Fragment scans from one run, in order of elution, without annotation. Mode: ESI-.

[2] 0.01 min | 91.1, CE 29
MAIN PEAKS: 90.8. OTHER PEAKS: 89.0.

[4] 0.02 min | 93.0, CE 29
MAIN PEAKS: 92.7. OTHER PEAKS: 61.0.

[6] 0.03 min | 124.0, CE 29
MAIN PEAKS: 61.8,79.1,79.7,123.8. OTHER PEAKS: 59.8,77.9,91.9,104.1,105.0,105.7.

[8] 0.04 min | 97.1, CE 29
MAIN PEAKS: 96.8. OTHER PEAKS: 52.7.

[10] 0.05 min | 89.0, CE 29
MAIN PEAKS: 88.8. OTHER PEAKS: 87.8.

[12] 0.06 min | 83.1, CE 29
MAIN PEAKS: 82.7.

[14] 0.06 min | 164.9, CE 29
MAIN PEAKS: 73.7,92.7,101.9,103.0,120.9,132.9,135.9,137.0,146.9,148.9,164.9. OTHER PEAKS: 74.8,99.9,100.8.

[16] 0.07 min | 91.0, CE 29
MAIN PEAKS: 90.7. OTHER PEAKS: 73.0.

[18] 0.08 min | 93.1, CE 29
MAIN PEAKS: 92.8. OTHER PEAKS: 61.0,73.0.

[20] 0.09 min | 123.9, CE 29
MAIN PEAKS: 61.7,79.7,123.9. OTHER PEAKS: 104.2,104.9.

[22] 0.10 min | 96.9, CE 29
MAIN PEAKS: 96.7. OTHER PEAKS: 52.8.

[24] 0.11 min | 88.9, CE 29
MAIN PEAKS: 88.8. OTHER PEAKS: 87.8.

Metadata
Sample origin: Nicotiana tabacum
Material: leaf
Strain: White Burley
Method: LC-MS negative ion mode, Thermo LTQ
Title: M-CMV infected Nicotiana tabacum
Repository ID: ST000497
